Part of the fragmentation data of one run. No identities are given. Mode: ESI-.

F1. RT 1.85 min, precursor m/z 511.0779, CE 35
102.9562, 37
112.9849, 37
150.9881, 50
208.9751, 69
223.0271, 170
225.0065, 1000
225.1491, 62
243.0171, 119
265.1466, 38
282.9939, 76
284.9720, 43
291.1983, 49
295.2259, 38
299.0252, 83
311.1670, 53
325.1830, 60
333.0710, 79
344.9399, 43
357.0128, 228
358.9924, 41
373.0438, 224
375.0235, 61
397.1885, 46
451.3530, 175
465.1688, 50
465.2465, 74
465.2821, 83
492.9780, 91

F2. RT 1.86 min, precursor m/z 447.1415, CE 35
100.9331, 15
112.9849, 238
171.1022, 15
174.9551, 74
195.1377, 14
208.9754, 77
223.0272, 40
223.1327, 27
225.0064, 504
242.9428, 35
243.0169, 48
277.2159, 66
293.2108, 70
295.2263, 179
299.1976, 78
311.1672, 1000
311.2211, 43
315.1924, 131
317.2077, 32
331.1877, 24
333.2031, 55
341.1824, 30
363.2136, 159
379.1541, 115
379.2083, 132
379.2330, 14
401.1900, 20
401.2170, 17

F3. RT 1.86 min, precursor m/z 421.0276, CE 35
66.0075, 22
74.8987, 25
80.9645, 1000
112.9849, 65
120.0045, 22
267.1950, 31
269.2108, 70
282.9935, 229
284.9739, 30
307.1876, 47
337.1974, 27
345.1915, 47
353.1969, 196
357.0119, 289
357.2615, 44
360.8461, 23
375.0216, 70
375.2011, 28
375.2727, 254
411.1305, 34

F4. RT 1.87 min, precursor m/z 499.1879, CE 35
96.9593, 79
112.9849, 878
118.0751, 48
143.1516, 53
158.9749, 84
171.1021, 57
176.9616, 50
214.7739, 51
226.1801, 149
265.1460, 57
277.2163, 145
279.1623, 115
295.2263, 777
311.1672, 118
315.1927, 73
317.2083, 187
360.9885, 53
363.2137, 1000
378.6999, 55
416.9784, 155
431.2023, 61
453.2354, 350
453.2844, 222

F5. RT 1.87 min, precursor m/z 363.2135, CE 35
112.9847, 10
155.1067, 22
171.1017, 18
183.0111, 37
185.1172, 28
227.0029, 14
257.2263, 12
279.2317, 74
282.9939, 13
295.2265, 15
297.1517, 496
297.2421, 1000
301.0224, 39
301.2149, 17
317.2090, 23
319.2254, 111

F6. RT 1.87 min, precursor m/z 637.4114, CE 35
112.9849, 158
200.0677, 26
248.9591, 34
265.1469, 109
266.1480, 32
277.1824, 60
279.1627, 62
291.1991, 70
293.1775, 36
293.2110, 41
295.2263, 126
297.1515, 158
297.2419, 115
311.1670, 233
312.1716, 34
313.2378, 28
319.2256, 26
325.1827, 1000
339.1978, 41
341.2499, 59
365.2296, 80
451.4413, 28
503.9642, 27
591.3302, 33

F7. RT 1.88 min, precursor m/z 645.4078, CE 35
85.8863, 45
107.1087, 47
126.9051, 45
265.1463, 134
277.1833, 108
291.1988, 123
293.1781, 99
293.2109, 183
295.2264, 364
297.1519, 109
297.2420, 91
299.1985, 88
309.9992, 64
311.1672, 1000
315.1926, 110
325.1828, 897
326.1854, 70
327.1787, 61
333.2027, 74
342.9620, 56
573.4084, 47

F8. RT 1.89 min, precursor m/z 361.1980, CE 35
68.9921, 23
96.9594, 112
112.9845, 29
113.0964, 29
114.9253, 25
120.9958, 35
146.8100, 25
185.1173, 33
208.9752, 34
223.0270, 393
225.0062, 215
235.1310, 28
264.9837, 23
271.1763, 35
277.1823, 81
293.1775, 597
293.2105, 1000
295.2266, 55
297.0453, 230
297.2332, 103
299.0247, 49
313.2374, 28
315.0564, 62
315.1924, 378
315.2522, 685
316.8918, 26
353.8187, 24
361.1983, 156

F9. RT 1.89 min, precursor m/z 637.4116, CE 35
112.9851, 25
171.1016, 33
183.0109, 45
265.1452, 36
277.1833, 30
279.1621, 29
291.1976, 60
293.2107, 42
295.2265, 93
297.1514, 69
311.1673, 141
311.2214, 29
325.1827, 1000
326.1856, 78
327.1410, 22
327.1793, 20
327.2162, 25
339.1979, 29
580.9778, 25
593.3937, 27
610.6387, 21

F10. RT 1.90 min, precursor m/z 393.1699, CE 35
183.0110, 76
325.1826, 1000

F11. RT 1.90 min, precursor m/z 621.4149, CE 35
84.9532, 21
96.9595, 25
112.9849, 82
171.1021, 31
183.0111, 56
248.9594, 39
265.1471, 68
275.1551, 22
277.1831, 27
277.2165, 24
279.1615, 58
291.1975, 65
293.1773, 60
293.2105, 50
295.2264, 74
297.2422, 105
298.8346, 20
305.2145, 23
309.2075, 25
311.1667, 56
311.2216, 33
325.1496, 23
325.1826, 1000
325.2047, 37
326.1856, 29
327.1795, 24
327.2152, 23
603.2457, 27

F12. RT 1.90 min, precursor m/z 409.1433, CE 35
86.9470, 21
112.9849, 21
143.0815, 35
171.1020, 26
183.0110, 30
210.9092, 22
311.1674, 31
325.1826, 1000
363.2309, 173
365.3513, 23

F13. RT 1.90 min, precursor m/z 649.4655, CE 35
112.9853, 257
169.1225, 875
205.0708, 347
265.1472, 278
275.1818, 228
277.1831, 307
279.1621, 316
279.2316, 241
291.1980, 408
293.1777, 505
293.2105, 481
295.2263, 1000
297.2416, 372
299.1974, 222
301.2136, 200
311.1678, 438
315.2516, 234
317.2089, 542
319.2258, 201
325.1825, 690
335.2187, 558
353.2167, 227
479.2469, 928
481.2766, 223
559.9669, 221
585.5449, 222
603.2590, 280
649.4641, 829

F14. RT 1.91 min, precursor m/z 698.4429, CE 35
85.9240, 24
95.1018, 32
119.9362, 24
120.1561, 25
174.8993, 25
184.9990, 26
279.1642, 26
293.1786, 33
293.2111, 74
294.2147, 51
295.2262, 46
311.1665, 55
315.1931, 30
325.1832, 103
400.0938, 47
413.2873, 51
458.3597, 29
492.8882, 29
608.4119, 1000

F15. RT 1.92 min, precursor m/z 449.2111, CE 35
112.9850, 1000
157.9623, 66
183.1020, 178
185.1172, 86
208.9750, 232
210.9726, 103
225.0064, 683
226.0084, 77
227.0036, 528
251.0891, 141
279.2315, 210
282.9933, 293
295.2266, 498
297.2419, 869
299.1946, 74
301.2137, 177
317.2079, 429
335.2186, 490
357.0134, 174
363.2132, 105
365.2287, 584
380.2478, 91
381.2241, 767
403.2060, 217
431.0305, 189

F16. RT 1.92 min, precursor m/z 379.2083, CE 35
113.0965, 35
125.9929, 48
146.9604, 35
155.1068, 36
171.1016, 70
174.9549, 94
183.0112, 60
183.1016, 161
183.1382, 48
195.1377, 75
205.0833, 50
223.1324, 173
233.1144, 46
245.1141, 53
247.2052, 44
251.0889, 53
277.2159, 191
291.1194, 76
293.2108, 429
295.2262, 766
297.1827, 47
299.1976, 382
311.1670, 1000
311.2209, 89
315.1924, 401
331.1875, 49
333.2035, 94
379.2083, 69

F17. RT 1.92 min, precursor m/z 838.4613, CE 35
101.0322, 59
104.0360, 75
116.9388, 71
117.0300, 62
163.7978, 97
165.9512, 93
306.1676, 104
325.1822, 246
435.2608, 110
678.2540, 114
694.5397, 111
758.4577, 1000
838.4636, 219

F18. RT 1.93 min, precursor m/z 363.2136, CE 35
155.1068, 32
167.1070, 12
169.1229, 10
171.1020, 11
185.1173, 29
279.2316, 79
297.1517, 61
297.2420, 1000
301.0232, 14
301.2141, 11
317.2086, 20
319.2256, 134

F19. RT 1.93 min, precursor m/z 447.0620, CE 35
112.9848, 98
174.9552, 24
178.1803, 12
195.1381, 16
208.9753, 177
223.0272, 43
225.0065, 1000
243.0170, 94
269.0321, 13
277.2162, 31
293.2099, 29
295.2263, 121
299.1977, 32
311.1674, 71
315.1929, 45
317.2082, 23
333.2027, 17
363.2141, 90
379.2087, 48
401.0964, 12

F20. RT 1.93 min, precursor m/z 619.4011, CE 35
79.9567, 30
127.9227, 11
141.1785, 12
169.7956, 12
183.0108, 49
237.0091, 13
255.9630, 12
277.1829, 38
291.1984, 60
293.1781, 83
295.2263, 118
296.2297, 14
297.2417, 96
299.2576, 41
305.2140, 272
319.2264, 15
321.2425, 16
322.1229, 13
325.1826, 1000
514.4613, 14

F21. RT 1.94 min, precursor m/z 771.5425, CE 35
85.8945, 27
107.9640, 36
112.9848, 97
139.0318, 58
165.1086, 55
183.0122, 66
195.8951, 54
295.2261, 136
297.2414, 88
305.2138, 369
325.1826, 1000
326.1856, 71
339.1983, 130
513.1602, 68

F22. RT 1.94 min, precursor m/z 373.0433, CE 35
68.9865, 34
75.9038, 34
79.9568, 106
91.0216, 80
103.1007, 38
105.0340, 45
133.0286, 158
141.9224, 34
163.0393, 146
168.0695, 37
177.0182, 577
181.0495, 75
208.9753, 208
223.0267, 115
224.0271, 37
225.0064, 448
225.0243, 129
282.9941, 73
295.9832, 36
305.2139, 1000
327.2022, 42
340.9809, 54
352.0443, 45
357.0122, 990
357.0368, 54
358.9913, 208
373.0432, 163

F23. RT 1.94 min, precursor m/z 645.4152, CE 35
122.8959, 36
182.9206, 44
183.0123, 37
184.1517, 43
211.7933, 34
238.1106, 36
282.9954, 41
293.1774, 63
293.2104, 118
295.2263, 475
297.2457, 48
299.1988, 50
305.2139, 213
311.1670, 100
315.1914, 47
315.7633, 39
325.1827, 1000
326.1853, 44
339.1990, 47
358.9925, 52
645.4139, 129

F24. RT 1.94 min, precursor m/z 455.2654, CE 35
96.9593, 199
112.9847, 86
127.0338, 27
192.9116, 30
262.1412, 26
297.2426, 51
311.2211, 65
325.1822, 48
368.9523, 32
391.2321, 103
409.2444, 44
455.2663, 1000

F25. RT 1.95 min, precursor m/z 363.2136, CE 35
155.1067, 13
171.1022, 14
185.1173, 41
279.2314, 82
295.2268, 14
297.1515, 11
297.2419, 1000
301.2150, 25
317.2092, 21
319.2251, 134

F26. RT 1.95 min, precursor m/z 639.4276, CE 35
79.9568, 19
112.9849, 32
153.0548, 13
168.9112, 13
183.0109, 46
186.2224, 14
209.1177, 15
211.8631, 14
223.1452, 14
249.1124, 20
265.8985, 14
291.1971, 36
293.2106, 22
295.2261, 43
297.2418, 49
299.2585, 28
305.2137, 82
325.1599, 19
325.1826, 1000
325.2051, 28
326.1856, 25
327.1763, 14
339.1980, 197
340.2010, 30
431.7556, 14
513.8632, 14
600.0701, 16

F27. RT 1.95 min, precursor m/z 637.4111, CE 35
112.9848, 73
153.9978, 28
159.9798, 26
183.0110, 76
225.0145, 36
277.2168, 31
291.1981, 76
295.2257, 158
297.2422, 71
305.2138, 330
323.2582, 31
325.1825, 1000
339.1980, 685
340.2019, 43
341.2480, 42
365.2283, 48
373.8004, 29

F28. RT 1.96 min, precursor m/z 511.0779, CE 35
109.8570, 13
138.9384, 13
150.9882, 28
168.9984, 36
193.0351, 14
208.9756, 52
223.0272, 198
225.0065, 1000
239.0587, 59
243.0171, 95
245.2480, 13
282.9937, 58
284.9741, 20
299.0252, 94
315.0616, 18
333.0715, 58
344.9392, 26
357.0125, 224
358.9924, 36
373.0438, 209
375.0226, 69
381.1945, 29
447.0621, 33
465.1688, 51
492.9763, 28

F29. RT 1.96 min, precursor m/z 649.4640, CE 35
87.9359, 110
136.9657, 98
162.8223, 93
169.1222, 110
246.8395, 91
273.7799, 105
279.2321, 166
291.1985, 133
293.2105, 119
295.2264, 853
297.2419, 484
301.2129, 313
305.2139, 500
311.2213, 142
317.2086, 879
325.1830, 146
327.1807, 123
335.2188, 676
339.1984, 178
353.2121, 138
452.0672, 107
459.2923, 98
479.2483, 135
546.8972, 116
644.5764, 105
649.4635, 1000

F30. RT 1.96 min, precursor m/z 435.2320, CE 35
70.8893, 49
89.0423, 114
91.0060, 48
112.9849, 359
149.0086, 468
165.0399, 421
167.0191, 250
223.0272, 696
260.9384, 54
268.9409, 68
286.9681, 51
297.0453, 497
299.0244, 63
299.2577, 1000
311.2112, 53
315.0564, 137
319.2245, 75
333.1584, 52
367.2173, 67
367.2444, 615
371.0642, 689
392.0423, 46
403.1781, 56
403.2085, 57
416.9781, 92

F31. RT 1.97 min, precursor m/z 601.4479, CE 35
79.9568, 51
95.0341, 24
96.0475, 25
97.9043, 24
112.9849, 60
138.0056, 26
175.9268, 22
196.8090, 22
232.0119, 26
269.2107, 46
295.2257, 46
299.2575, 110
300.2608, 112
301.2655, 41
305.2139, 1000
343.4256, 22
358.9922, 29
517.9516, 22

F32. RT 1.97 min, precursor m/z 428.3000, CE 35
83.0483, 507
83.1096, 499
83.9620, 484
122.1373, 739
131.0074, 602
140.8853, 514
376.7279, 521
382.1984, 1000

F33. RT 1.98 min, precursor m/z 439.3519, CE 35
129.8678, 615
144.9333, 810
174.8244, 640
295.2272, 1000

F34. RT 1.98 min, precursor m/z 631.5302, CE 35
96.9597, 15
156.9681, 12
183.1018, 21
277.2159, 28
279.2311, 36
284.9743, 15
291.1985, 40
293.2105, 34
295.2265, 222
297.2419, 114
298.2462, 32
299.1972, 15
299.2577, 1000
301.2137, 28
305.2139, 30
307.6868, 14
315.1924, 22
317.2085, 150
319.2269, 26
325.1836, 49
335.2191, 84
339.1984, 54
344.9373, 17
497.5967, 14
566.9962, 38
613.4429, 22
619.9891, 13

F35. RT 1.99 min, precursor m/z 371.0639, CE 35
66.0722, 24
68.0394, 25
74.0472, 25
79.9567, 123
91.0214, 47
149.0086, 37
163.0389, 41
165.0163, 26
175.8470, 26
177.0182, 220
181.0494, 28
189.9141, 29
208.9751, 96
223.0272, 43
225.0063, 306
225.0235, 69
249.2388, 24
262.7600, 25
266.9621, 47
282.9926, 60
305.2140, 1000
340.9804, 50
352.6530, 32
357.0122, 579
358.9918, 94
361.1453, 27

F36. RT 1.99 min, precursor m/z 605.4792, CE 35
79.9568, 87
171.1016, 17
214.7562, 11
225.0058, 10
275.2008, 13
291.1983, 373
293.2107, 180
295.2269, 19
297.2428, 13
305.2140, 1000
306.2173, 33
307.2100, 14
309.2057, 12
311.2214, 103
333.6641, 10
369.1906, 11
387.8944, 11
570.5013, 11

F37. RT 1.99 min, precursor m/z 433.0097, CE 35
94.8794, 39
96.9594, 110
96.9689, 78
112.9849, 463
165.8407, 47
178.8391, 43
205.7967, 55
236.8900, 49
279.2320, 51
284.9730, 295
297.2419, 1000
319.2226, 92
365.2290, 857
387.0976, 49
388.4747, 42
433.0105, 166

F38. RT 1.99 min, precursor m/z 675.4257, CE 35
123.0759, 18
149.8721, 18
183.0108, 30
234.8320, 22
282.9939, 29
295.2263, 36
297.2420, 23
299.2576, 123
304.0963, 23
305.2139, 79
339.1982, 1000
357.0131, 30
455.0619, 19
629.4359, 35

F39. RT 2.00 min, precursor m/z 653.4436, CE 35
112.9847, 27
183.0111, 44
295.2258, 20
297.2415, 11
299.2574, 23
305.2143, 22
321.2420, 14
325.1822, 19
339.1981, 1000
340.2021, 10
353.2144, 26
609.4100, 10

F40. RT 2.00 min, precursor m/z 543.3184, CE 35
80.0428, 25
96.9594, 71
103.9382, 22
164.8205, 23
242.1535, 77
243.1568, 63
339.1981, 314
407.1854, 50
416.9790, 22
509.7955, 26
543.3187, 1000

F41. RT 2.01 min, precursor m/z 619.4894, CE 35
281.2472, 14
291.1959, 10
293.2102, 10
295.2263, 17
297.2419, 60
298.2455, 22
299.2576, 1000
300.2612, 26
301.2635, 18
305.2138, 39
306.2172, 20
307.2102, 28
311.2213, 10
319.2246, 68
320.2327, 11
321.2405, 106
323.2574, 28
325.1826, 74

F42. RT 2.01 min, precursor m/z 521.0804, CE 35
87.0503, 22
91.0604, 21
91.0738, 22
112.9849, 36
150.9879, 44
151.0436, 21
155.1877, 23
165.0403, 54
208.9750, 27
225.0065, 92
266.9623, 26
282.9935, 325
299.0248, 1000
301.0037, 71
339.1986, 46
441.8743, 25

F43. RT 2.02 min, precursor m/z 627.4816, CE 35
137.0963, 11
155.1431, 29
251.2362, 23
277.2165, 12
291.1986, 26
295.2264, 1000
297.2416, 12
299.2577, 29
305.2141, 146
313.2370, 67
315.2530, 25
329.2319, 15
358.9920, 12
627.4751, 70

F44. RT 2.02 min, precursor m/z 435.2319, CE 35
96.9593, 18
112.9848, 280
149.0086, 39
156.0203, 13
223.0273, 45
235.1862, 13
271.8479, 14
282.9940, 30
299.0253, 48
299.2577, 1000
319.2239, 47
321.2395, 55
367.2451, 628
371.0634, 36
416.9791, 19

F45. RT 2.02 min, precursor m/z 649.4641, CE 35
92.9962, 67
183.1017, 182
205.0835, 151
279.2316, 384
293.2108, 96
295.2263, 987
297.1811, 86
297.2418, 495
299.1981, 91
299.2574, 95
301.2133, 362
305.2140, 915
306.2164, 101
311.2209, 135
315.1913, 91
317.2082, 953
319.2276, 137
326.1877, 77
333.2034, 105
335.2187, 737
339.1991, 120
649.4627, 1000

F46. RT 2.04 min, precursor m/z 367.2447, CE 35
141.1277, 13
239.0733, 11
253.2524, 11
281.2470, 17
299.2576, 1000
319.2238, 30
321.2408, 64
367.2446, 263

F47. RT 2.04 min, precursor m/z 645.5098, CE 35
78.9249, 30
91.0600, 35
132.9994, 30
155.1433, 55
167.0030, 31
183.1373, 33
251.2366, 66
284.9705, 35
291.1117, 33
295.2264, 1000
297.2418, 42
299.2576, 281
305.2141, 99
313.2372, 97
323.2567, 61
325.1830, 71
339.1978, 158
345.2414, 147
347.2578, 135
358.9910, 78

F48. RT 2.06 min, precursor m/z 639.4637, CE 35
112.9850, 13
183.0111, 27
295.2269, 23
299.2576, 75
300.2607, 25
301.2646, 14
305.2140, 23
319.2292, 54
321.2415, 31
325.1829, 12
339.1981, 1000
340.2006, 16
341.1938, 10
367.2450, 14

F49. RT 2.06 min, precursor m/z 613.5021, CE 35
155.1431, 34
183.1009, 10
223.0271, 33
225.0065, 16
251.2367, 32
281.2464, 11
295.2263, 1000
296.2297, 15
299.0250, 19
299.2576, 766
313.2369, 86
373.0427, 13

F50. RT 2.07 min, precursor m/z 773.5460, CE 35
205.1585, 11
299.2571, 31
367.2443, 17
457.2483, 15
473.2800, 1000
735.5181, 30

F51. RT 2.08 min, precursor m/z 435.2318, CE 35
96.9597, 20
112.9849, 349
122.1574, 10
168.0566, 10
171.8721, 12
225.0061, 17
281.2475, 14
282.9942, 23
286.7279, 12
299.0245, 64
299.2372, 20
299.2575, 1000
301.0039, 17
319.2241, 65
321.2397, 52
367.2447, 718
371.0633, 13
397.8842, 10

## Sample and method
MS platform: Obitrap ID-X Tribrid
Sample: run type: pooled QC; method: HILIC, negative ESI, metabolomics; material: Bone
Dataset: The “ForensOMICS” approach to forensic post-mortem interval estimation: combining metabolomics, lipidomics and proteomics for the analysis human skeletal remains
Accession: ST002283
